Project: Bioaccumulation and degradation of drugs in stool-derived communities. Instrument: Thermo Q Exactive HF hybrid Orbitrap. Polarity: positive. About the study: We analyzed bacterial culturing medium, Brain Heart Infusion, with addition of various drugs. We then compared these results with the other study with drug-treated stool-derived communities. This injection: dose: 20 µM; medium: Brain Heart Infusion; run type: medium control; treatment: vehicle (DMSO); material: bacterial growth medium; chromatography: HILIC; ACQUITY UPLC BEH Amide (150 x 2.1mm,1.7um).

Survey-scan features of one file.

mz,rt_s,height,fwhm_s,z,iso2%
402.1983,173,4.0e5,3,-,-
486.2927,173,3.6e5,2,-,-
369.2501,173,4.8e6,2,1,-
357.2499,173,4.7e6,2,1,-
179.1286,173,3.9e6,2,2,-
375.2238,173,3.7e6,2,1,-
185.1286,173,3.5e6,3,2,-
373.2449,173,3.0e6,3,-,-
294.1674,173,2.4e6,2,-,-
400.2558,173,1.8e6,2,-,-
416.2619,173,1.6e6,5,-,-
383.2039,173,1.4e6,4,-,-
111.5591,173,1.4e6,2,-,-
187.1260,173,1.4e6,3,2,-
425.7247,173,1.4e6,2,2,-
388.2557,173,1.4e6,6,-,-
589.2832,173,1.2e6,2,-,-
435.2088,173,1.2e6,2,-,-
147.5874,173,1.1e6,3,-,-
111.5616,173,1.0e6,2,-,-
617.6512,173,9.1e5,3,3,-
460.2762,173,7.8e5,3,-,-
521.2767,173,7.1e5,2,2,-
349.1905,173,6.5e5,2,-,-
612.3724,173,6.2e5,2,-,-
318.2028,173,5.8e5,3,-,-
515.3188,173,5.8e5,2,-,-
313.6975,173,5.8e5,2,-,-
68.5461,173,5.6e5,2,-,-
421.1931,173,5.4e5,3,-,-
297.1925,173,5.2e5,2,-,-
272.1971,173,5.0e5,4,-,-
499.2994,173,4.9e5,4,-,-
260.1438,173,4.1e5,3,-,-
68.5473,173,4.0e5,2,-,-
229.1549,173,3.8e5,2,-,-
377.1979,173,3.7e5,2,-,-
549.3038,173,3.8e6,2,1,-
360.6877,173,2.7e6,3,2,-
402.2464,173,2.4e6,3,1,-
422.2507,173,2.3e6,2,1,-
546.2408,173,1.3e6,2,1,-
476.1619,173,1.2e6,1,-,-
462.2200,173,1.1e6,3,-,-
225.1237,173,9.2e5,2,-,-
489.2310,173,8.8e5,4,-,-
455.2255,173,8.8e5,4,-,-
412.2196,173,7.6e5,3,-,-
547.2916,173,7.5e5,2,-,-
764.3650,173,6.7e5,2,-,-
386.2036,173,5.7e5,2,-,-
61.5447,173,5.7e5,3,-,-
621.8200,173,5.4e5,2,2,-
247.1785,173,5.4e5,2,-,-
548.2937,173,5.3e5,2,-,-
224.6232,173,4.6e5,2,-,-
224.1396,173,4.4e5,3,-,-
61.5457,173,4.4e5,2,-,-
295.0963,173,3.8e5,3,-,-
679.3533,174,4.2e6,2,1,9
331.2092,174,3.8e6,2,1,-
189.1348,174,2.9e6,2,-,-
348.1406,174,2.4e6,2,-,-
180.0868,174,2.4e6,2,-,-
382.6864,174,2.1e6,2,2,-
275.1553,174,1.9e6,2,2,-
345.1772,174,1.8e6,3,-,-
472.2902,174,1.4e6,2,-,-
413.7630,174,1.4e6,2,-,-
490.2150,174,1.3e6,3,-,-
312.1675,174,1.3e6,3,-,-
188.1395,174,9.3e5,2,-,-
489.2769,174,8.4e5,2,2,-
257.1610,174,7.8e5,2,-,-
187.0715,174,7.3e5,3,-,-
802.4466,174,7.1e5,2,-,-
323.1449,174,6.6e5,4,-,-
263.6349,174,6.5e5,2,-,-
275.1354,174,5.2e5,3,-,-
370.1725,174,4.6e5,2,-,-
199.6238,174,4.3e5,3,-,-
318.6770,174,3.8e5,2,-,-
460.2515,174,3.7e5,5,-,-
205.0821,174,4.7e6,4,1,-
328.1064,174,3.7e6,2,-,-
178.0712,174,3.7e6,2,-,-
338.1827,174,3.4e6,2,1,-
373.1721,174,3.3e6,2,1,-
163.0715,174,3.1e6,2,-,-
74.0242,174,2.8e6,2,-,-
201.0872,174,1.9e6,2,-,-
631.2763,174,1.4e6,2,1,-
405.7115,174,1.2e6,2,2,-
504.2493,174,9.7e5,2,-,-
368.6981,174,9.4e5,2,-,-
545.2564,174,9.3e5,2,-,-
485.7726,174,9.2e5,2,-,-
406.1824,174,8.2e5,2,-,-
522.2666,174,7.3e5,4,-,-
523.2254,174,6.8e5,2,-,-
339.1402,174,6.3e5,3,-,-
302.1350,174,6.1e5,3,-,-
383.1665,174,5.5e5,2,-,-
700.3265,174,5.2e5,2,-,-
401.1783,174,5.0e5,4,-,-
265.1949,174,4.8e5,3,-,-
70.0293,174,4.6e5,2,-,-
418.1930,174,4.5e5,5,-,-
597.3079,174,4.4e5,3,-,-
437.2153,174,4.0e5,2,-,-
413.2147,174,3.7e5,3,-,-
725.3598,174,3.5e5,2,-,-
310.1764,175,4.3e6,2,1,-
324.0594,175,3.7e6,2,-,-
282.1186,175,3.4e6,2,-,-
259.1402,175,3.2e6,4,-,-
646.6619,175,3.1e6,2,3,-
204.0981,175,2.9e6,2,-,-
220.0818,175,2.1e6,2,-,-
374.2398,175,1.8e6,7,-,-
561.2522,175,1.3e6,4,1,-
192.0868,175,1.3e6,2,-,-
259.0927,175,1.3e6,2,-,-
208.0818,175,1.1e6,2,-,-
556.2994,175,8.2e5,3,-,-
306.1298,175,8.1e5,3,-,-
581.8150,175,7.9e5,2,-,-
222.0973,175,7.2e5,2,-,-
191.0663,175,6.8e5,2,-,-
546.2882,175,6.8e5,2,-,-
401.7273,175,6.8e5,2,-,-
389.2150,175,6.8e5,2,-,-
388.1830,175,6.2e5,2,-,-
449.1883,175,5.5e5,3,-,-
304.6520,175,5.5e5,2,-,-
240.0974,175,5.1e5,3,-,-
132.0658,175,4.9e5,2,-,-
350.1562,175,4.8e5,2,-,-
317.1457,175,4.7e5,5,-,-
886.4159,175,4.6e5,2,-,-
306.6899,175,4.5e5,2,-,-
558.3260,175,4.5e5,3,-,-
336.6915,175,4.4e5,2,-,-
729.3652,175,4.1e5,3,-,-
185.1161,175,4.0e5,2,-,-
544.7730,175,3.8e5,2,-,-
365.1832,175,3.6e5,3,-,-
157.1085,175,4.7e6,2,2,-
295.1139,175,4.2e6,2,1,-
305.1457,175,3.7e6,2,-,-
133.5844,175,2.7e6,2,-,-
250.0924,175,2.0e6,2,-,-
274.1036,175,1.7e6,2,-,-
231.0978,175,1.5e6,4,-,-
238.0923,175,1.4e6,2,-,-
112.0508,175,1.3e6,2,-,-
381.7113,175,1.3e6,2,-,-
309.1295,175,1.1e6,2,-,-
408.2096,175,1.0e6,2,-,-
292.1029,175,8.8e5,2,-,-
378.1511,175,8.2e5,2,-,-
555.2054,175,8.0e5,2,-,-
264.1191,175,7.9e5,2,-,-
344.2005,175,7.4e5,3,-,-
283.1528,175,6.9e5,2,-,-
590.2985,175,6.6e5,2,2,-
249.1453,175,6.3e5,2,-,-
171.1129,175,5.2e5,2,-,-
317.6818,175,4.7e5,2,-,-
414.1276,175,3.8e5,2,-,-
633.3447,175,3.5e5,2,-,-
276.1192,175,4.8e6,2,1,-
253.1298,175,4.0e6,2,1,-
143.1055,175,3.7e6,2,-,-
303.2029,175,3.4e6,3,1,-
136.5897,175,2.9e6,2,-,-
262.1037,175,2.3e6,2,-,-
161.1286,175,2.2e6,2,-,-
646.3238,175,1.5e6,2,-,-
313.1748,175,9.6e5,2,-,-
253.0855,175,8.5e5,2,-,-
353.1559,175,6.8e5,2,-,-
435.1728,175,6.2e5,3,-,-
222.6447,175,4.8e5,2,-,-
666.6633,175,4.5e5,2,3,-
197.0925,175,3.6e5,2,-,-
234.1086,176,3.3e6,4,1,-
285.2036,176,2.4e6,2,-,-
361.2084,176,1.2e6,2,-,-
361.2201,176,1.2e6,3,-,-
400.7189,176,9.9e5,2,-,-
440.2383,176,8.7e5,2,-,-
404.2509,176,8.1e5,6,-,-
436.2407,176,7.5e5,2,-,-
152.0568,176,7.4e5,2,-,-
251.1920,176,7.0e5,2,-,-
476.2717,176,5.8e5,5,-,-
195.1234,176,5.3e5,2,-,-
342.1775,176,5.2e5,6,-,-
381.1508,176,3.5e5,2,-,-
272.1719,176,4.4e6,4,1,-
364.0656,176,3.9e6,2,-,-
157.0745,176,3.8e6,2,-,-
476.1993,176,3.7e6,2,1,-
446.2612,176,3.1e6,2,1,-
589.3104,176,1.5e6,2,2,-
221.0770,176,1.3e6,2,-,-
261.1195,176,1.3e6,2,-,-
95.0608,176,1.2e6,3,-,-
695.6736,176,1.0e6,2,3,-
83.0608,176,9.5e5,2,-,-
290.2076,176,8.1e5,3,-,-
93.0451,176,8.1e5,3,-,-
272.1898,176,6.4e5,3,-,-
82.0534,176,5.0e5,2,-,-
207.6268,176,4.6e5,4,-,-
395.2041,176,3.5e5,4,-,-
675.3304,177,1.8e6,2,-,-
260.1720,177,1.4e6,2,-,-
400.2313,177,1.3e6,2,-,-
193.0820,177,1.3e6,2,-,-
416.2623,177,1.2e6,2,-,-
414.2468,177,1.0e6,2,-,-
408.2346,177,8.0e5,6,-,-
427.2306,177,6.2e5,4,-,-
504.2664,177,5.4e5,3,-,-
108.0560,177,5.2e5,4,-,-
533.2938,177,5.1e5,2,-,-
158.0926,177,3.1e6,2,-,-
257.1974,177,1.9e6,3,-,-
675.2838,177,1.7e6,2,-,-
336.1405,177,1.6e6,2,-,-
315.2030,177,1.4e6,3,-,-
181.1566,177,1.2e6,2,-,-
252.1345,177,1.1e6,2,-,-
582.3022,177,1.0e6,3,2,-
175.7698,177,9.9e5,2,-,-
112.0872,177,9.9e5,3,-,-
315.7129,177,7.3e5,3,-,-
114.1029,177,5.8e5,2,-,-
457.2775,177,2.4e6,2,-,-
322.7084,177,1.5e6,3,-,-
174.1351,177,1.2e6,2,-,-
335.1564,177,8.4e5,4,-,-
275.1793,177,8.0e5,2,-,-
574.8068,177,7.7e5,2,-,-
85.0765,177,6.0e5,3,-,-
113.0712,177,5.8e5,3,-,-
475.2875,177,5.7e5,5,-,-
462.2556,177,5.5e5,2,-,-
329.1936,177,5.5e5,5,-,-
445.2773,177,4.3e5,5,-,-
517.2973,177,3.8e5,4,-,-
261.6616,177,3.5e5,4,-,-
372.2243,178,3.0e6,3,-,-
138.1366,178,2.5e6,2,-,-
317.1934,178,2.3e6,2,-,-
577.2475,178,2.2e6,3,-,-
263.0876,178,2.0e6,3,-,-
293.2185,178,1.7e6,2,-,-
147.6137,178,1.5e6,2,-,-
360.2245,178,1.4e6,4,-,-
146.6146,178,1.3e6,2,-,-
101.1077,178,1.2e6,2,-,-
438.7364,178,8.6e5,3,-,-
146.1290,178,8.4e5,2,-,-
301.1873,178,8.4e5,2,-,-
411.2172,178,7.9e5,3,-,-
398.2404,178,7.5e5,3,-,-
102.0917,178,7.5e5,3,-,-
371.6636,178,7.1e5,2,-,-
388.2309,178,7.1e5,5,-,-
517.2736,178,6.9e5,4,-,-
98.0604,178,3.5e5,7,-,-
79.0217,178,4.6e6,9,-,-
257.2338,178,4.1e6,2,-,-
430.2416,178,3.9e6,2,1,18
490.2148,178,3.5e6,3,1,-
213.0984,178,3.0e6,4,-,-
396.2372,178,2.9e6,2,2,-
313.1870,178,1.3e6,2,-,-
669.3516,178,1.1e6,2,2,-
611.3050,178,1.0e6,2,2,-
112.0760,178,8.8e5,3,-,-
92.1314,178,8.3e5,2,-,-
220.0932,178,6.1e5,2,-,-
120.6074,178,6.1e5,2,-,-
265.2391,178,5.5e5,6,-,-
111.0920,178,4.5e5,2,-,-
144.1020,178,3.7e5,12,-,-
247.6581,179,3.1e6,3,-,-
494.3090,179,2.3e6,3,1,-
70.0657,179,2.2e6,2,-,-
533.2754,179,9.7e5,2,-,-
431.2617,179,6.2e5,4,-,-
390.2351,179,6.1e5,3,-,-
258.1872,179,5.8e5,4,-,-
61.5385,179,4.8e5,2,-,-
416.2506,179,3.5e5,4,-,-
289.1872,179,3.0e6,2,-,-
257.1247,179,2.5e6,4,-,-
391.2013,179,1.8e6,2,-,-
347.2043,179,1.3e6,2,-,-
257.1793,179,1.2e6,3,-,-
231.6228,179,1.0e6,2,-,-
477.7518,179,8.1e5,2,-,-
402.2346,179,7.0e5,2,-,-
213.1348,179,6.7e5,5,-,-
416.2050,179,5.9e5,2,-,-
461.2725,179,5.8e5,2,-,-
439.5905,179,4.2e5,2,-,-
64.0885,179,3.9e5,2,-,-
321.1407,179,3.2e6,2,1,-
391.1463,179,2.5e6,2,-,-
285.1197,179,1.7e6,2,-,-
522.7648,179,1.5e6,2,2,-
260.0532,179,1.1e6,2,-,-
558.3252,179,1.0e6,2,-,-
493.1784,179,9.2e5,2,-,-
447.2568,179,8.3e5,4,-,-
267.1568,179,6.7e5,2,-,-
64.0327,179,5.5e5,2,-,-
258.1744,179,4.6e5,2,-,-
503.2830,179,4.1e5,2,-,-
319.1979,180,2.4e6,2,-,-
318.1298,180,1.9e6,3,1,-
219.1342,180,1.5e6,2,-,-
416.2258,180,1.3e6,2,-,-
657.3285,180,1.0e6,4,-,-
314.1462,180,9.3e5,3,-,-
534.2526,180,8.6e5,2,-,-
249.0718,180,7.8e5,2,-,-
695.3428,180,6.4e5,2,2,-
99.0921,180,4.4e5,4,-,-
311.6874,180,3.9e5,2,-,-
318.1775,180,3.8e5,2,-,-
347.1930,180,3.8e6,2,1,-
208.6528,180,3.4e6,4,2,-
266.1789,180,3.0e6,2,2,-
319.1615,180,2.6e6,2,1,-
251.1667,180,2.2e6,3,2,-
333.1885,180,2.2e6,2,-,-
388.2922,180,2.0e6,4,-,-
222.6559,180,1.8e6,3,-,-
375.1991,180,1.5e6,2,-,-
489.2669,180,1.4e6,2,-,-
221.0770,180,1.4e6,2,-,-
473.2725,180,1.3e6,2,-,-
416.2984,180,1.3e6,4,1,-
578.7964,180,1.2e6,2,2,-
662.3186,180,1.2e6,2,2,-
244.1717,180,9.4e5,3,1,-
233.1247,180,8.8e5,3,-,-
226.0824,180,8.3e5,2,-,-
322.1546,180,8.3e5,2,-,-
225.6451,180,7.8e5,2,-,-
376.1465,180,6.7e5,3,-,-
291.1740,180,5.8e5,2,-,-
418.2294,180,5.6e5,2,-,-
406.1575,180,5.5e5,3,-,-
377.2149,180,5.3e5,2,-,-
384.2064,180,5.3e5,2,-,-
588.2930,180,5.0e5,3,-,-
548.2936,180,4.8e5,2,-,-
340.1982,180,4.8e5,3,-,-
265.6869,180,4.4e5,2,-,-
349.1357,180,3.9e5,2,-,-
62.0397,180,3.6e5,2,-,-
270.1200,181,3.2e6,2,-,-
294.1483,181,1.7e6,2,-,-
194.6497,181,1.6e6,4,2,-
523.7539,181,1.2e6,2,2,-
230.1683,181,9.7e5,2,-,-
287.2445,181,6.4e5,3,-,-
429.2462,181,6.0e5,3,-,-
349.2080,181,5.9e5,2,-,-
287.1484,181,5.9e5,2,-,-
445.3138,181,5.5e5,3,-,-
459.3293,181,4.9e5,2,-,-
342.1411,181,4.4e5,2,-,-
405.7459,181,4.0e5,2,2,-
349.2171,181,4.0e5,2,-,-
476.2340,181,3.6e5,2,-,-
377.1307,181,4.2e6,2,1,-
338.5132,181,2.3e6,2,3,-
649.8199,181,1.9e6,2,2,-
361.1833,181,1.6e6,2,-,-
467.7414,181,1.4e6,2,2,-
215.6482,181,1.2e6,2,-,-
163.1079,181,1.2e6,3,-,-
346.2088,181,1.1e6,4,-,-
277.1509,181,1.1e6,2,-,-
473.3453,181,8.4e5,2,-,-
279.6774,181,7.5e5,2,-,-
414.2170,181,7.5e5,4,2,-
654.3586,181,7.1e5,2,-,-
409.7351,181,6.7e5,3,2,-
405.2101,181,6.6e5,2,-,-
323.2004,181,6.3e5,2,-,-
374.2151,181,5.8e5,5,-,-
